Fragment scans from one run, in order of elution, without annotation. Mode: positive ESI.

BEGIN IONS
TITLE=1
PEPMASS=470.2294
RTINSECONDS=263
123.043 2
123.079 3
137.059 3
147.116 3
180.101 5
195.088 2
197.070 2
209.080 3
213.104 3
237.114 3
267.123 2
281.102 2
281.133 3
310.104 4
327.136 3
343.164 5
344.147 10
345.145 100
346.148 20
467.239 2
468.310 4
END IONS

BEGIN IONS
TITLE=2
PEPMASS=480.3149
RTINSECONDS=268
124.076 5
137.057 3
166.085 5
180.100 4
271.142 4
281.130 2
299.139 5
330.160 5
331.165 10
357.142 3
358.154 22
359.160 39
360.163 3
380.332 100
381.336 31
382.347 43
383.352 13
398.342 30
399.347 10
400.358 9
401.362 3
478.299 31
480.312 23
END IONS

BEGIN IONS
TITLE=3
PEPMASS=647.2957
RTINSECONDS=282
123.044 10
124.076 4
166.088 4
176.109 2
180.102 40
181.085 2
181.105 6
234.112 2
285.128 2
298.146 4
299.144 3
301.160 2
303.170 17
304.177 4
337.111 5
340.154 10
341.158 4
358.165 29
359.170 7
450.202 3
462.202 2
491.204 3
504.197 2
520.194 2
522.212 100
523.216 30
524.219 7
597.272 3
615.279 3
END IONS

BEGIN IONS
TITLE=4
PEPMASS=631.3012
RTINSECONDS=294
107.050 8
123.041 10
137.058 11
166.083 4
180.102 61
181.106 8
195.089 12
197.077 5
211.092 5
223.095 7
234.112 5
240.094 4
265.103 4
285.125 4
289.156 4
299.139 10
301.158 4
303.170 20
304.173 6
324.160 5
329.149 10
330.146 4
340.161 5
342.171 17
343.166 10
345.146 5
358.166 13
367.175 4
384.181 5
385.205 6
505.207 5
506.215 100
507.220 29
508.225 8
629.325 5
631.293 5
END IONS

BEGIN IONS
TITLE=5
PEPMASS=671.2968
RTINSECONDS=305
124.076 8
177.055 2
180.102 100
181.105 12
303.171 42
304.174 8
END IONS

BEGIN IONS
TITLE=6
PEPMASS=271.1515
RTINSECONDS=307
105.071 6
115.053 27
117.071 5
123.080 12
135.043 68
137.085 12
143.049 32
147.116 7
159.044 14
163.114 5
171.045 17
173.060 16
201.055 100
202.057 19
END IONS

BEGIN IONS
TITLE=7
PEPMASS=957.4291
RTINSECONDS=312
177.055 15
365.151 8
383.157 4
409.139 11
433.178 4
515.217 7
516.222 4
531.213 12
532.221 7
533.226 16
534.227 6
558.201 4
559.207 28
560.208 8
613.301 5
631.314 11
656.298 13
657.298 9
683.288 6
689.250 3
690.257 5
691.266 100
692.268 50
693.271 10
707.259 12
708.256 7
709.273 13
710.278 7
781.381 8
807.362 7
814.333 12
815.335 7
816.341 8
817.351 4
832.340 7
957.429 46
END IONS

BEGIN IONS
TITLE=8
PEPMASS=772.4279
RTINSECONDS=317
124.075 4
180.103 80
181.106 8
303.171 75
304.175 16
345.181 7
346.184 2
357.182 100
358.186 35
359.188 6
482.266 48
483.268 17
484.273 3
647.343 20
648.349 8
649.350 2
END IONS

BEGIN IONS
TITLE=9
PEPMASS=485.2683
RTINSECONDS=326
85.028 2
103.039 3
162.113 100
163.116 11
181.084 3
324.163 5
342.178 3
426.197 11
427.206 4
END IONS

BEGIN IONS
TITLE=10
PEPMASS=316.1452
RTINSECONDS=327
105.033 24
106.036 5
109.065 5
113.059 6
124.074 6
133.099 5
137.059 16
149.060 98
150.064 15
173.098 9
174.185 10
180.104 5
186.220 13
240.053 5
314.343 100
END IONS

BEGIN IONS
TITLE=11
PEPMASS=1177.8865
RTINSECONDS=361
339.269 5
357.279 100
358.283 26
359.286 3
375.290 17
376.293 5
767.581 2
785.592 11
786.596 6
END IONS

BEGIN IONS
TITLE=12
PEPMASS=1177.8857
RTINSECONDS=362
339.269 5
357.279 100
358.283 25
359.286 4
375.290 17
376.294 5
767.583 2
785.594 10
786.596 6
END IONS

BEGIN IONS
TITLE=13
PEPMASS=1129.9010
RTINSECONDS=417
149.133 3
163.148 2
169.123 2
177.164 3
195.138 3
209.154 2
223.169 2
245.227 2
249.185 3
263.201 2
323.274 4
341.285 12
342.288 3
359.295 100
360.299 26
361.302 4
END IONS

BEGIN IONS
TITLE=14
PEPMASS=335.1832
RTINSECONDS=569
97.102 54
109.063 32
110.071 28
121.102 37
123.080 44
135.116 31
142.122 45
149.132 30
151.114 25
193.082 60
203.112 26
233.153 27
277.148 57
279.086 26
279.113 24
333.200 52
335.185 100
END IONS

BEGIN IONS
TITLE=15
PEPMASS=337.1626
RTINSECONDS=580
71.087 36
83.085 78
95.086 96
96.081 32
97.066 47
107.085 62
109.065 36
109.099 95
121.102 79
123.044 31
123.081 62
123.115 69
125.060 41
125.094 75
128.111 43
135.117 77
139.114 57
142.123 68
163.070 45
167.144 31
179.067 34
181.083 43
189.977 36
193.084 48
209.080 100
235.132 49
275.130 39
279.158 72
284.293 51
321.320 32
335.184 46
335.213 70
END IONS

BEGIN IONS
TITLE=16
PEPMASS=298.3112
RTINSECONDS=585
60.045 11
67.054 5
81.071 8
85.100 6
102.090 8
107.082 6
109.064 6
109.102 9
111.046 6
119.084 7
121.101 12
123.042 6
123.080 4
123.116 5
125.062 5
149.133 11
161.097 5
163.113 5
173.093 5
179.104 6
181.084 5
191.106 5
207.015 4
256.268 6
296.290 4
298.313 100
END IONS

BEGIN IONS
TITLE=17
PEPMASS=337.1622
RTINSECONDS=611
60.045 47
83.086 38
93.070 46
97.065 45
99.044 48
105.069 35
107.086 51
111.118 30
115.077 29
121.062 48
121.102 51
123.042 37
123.080 100
125.096 37
133.101 39
135.081 33
135.117 45
137.094 52
137.132 34
151.071 36
151.149 36
153.053 33
153.128 53
181.083 45
193.083 52
203.109 38
205.085 33
209.083 60
223.096 65
277.140 68
277.177 30
279.120 34
284.298 67
335.184 94
335.223 64
337.165 99
END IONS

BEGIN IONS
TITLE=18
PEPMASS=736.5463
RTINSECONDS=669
74.097 100
123.042 23
137.058 9
138.063 4
163.077 4
177.089 4
179.106 7
181.085 9
191.068 5
193.083 5
195.100 8
197.079 9
209.079 11
211.097 8
221.115 4
223.095 6
235.134 5
237.110 7
239.090 4
255.123 16
265.142 4
267.120 8
269.138 7
279.158 5
309.168 4
323.146 4
325.159 6
329.156 6
341.160 6
355.173 5
385.185 5
387.201 6
415.196 6
427.231 5
663.458 5
736.542 4
END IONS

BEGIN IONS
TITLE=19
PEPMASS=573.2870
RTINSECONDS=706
74.096 16
121.062 16
123.041 100
137.058 37
138.064 14
179.106 14
181.085 37
183.064 17
193.083 16
195.099 38
197.080 52
209.079 16
211.093 31
223.094 22
235.129 19
237.112 29
239.089 25
253.104 23
253.142 13
255.122 44
267.125 17
269.136 19
281.136 12
283.117 21
293.138 14
295.156 19
309.171 13
311.149 19
313.163 17
327.146 13
329.158 27
383.204 14
571.267 12
571.304 23
571.506 15
573.290 26
END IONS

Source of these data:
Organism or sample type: Homo sapiens
Mass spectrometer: maXis
Preparation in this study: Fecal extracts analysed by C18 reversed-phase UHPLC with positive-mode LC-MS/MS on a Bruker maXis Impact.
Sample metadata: time: baseline; method: C18 RP-UHPLC, positive mode, Bruker maXis Impact; material: feces; treatment: baseline before ketone supplementation
Title: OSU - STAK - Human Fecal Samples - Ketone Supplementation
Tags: fecal, ketone, human
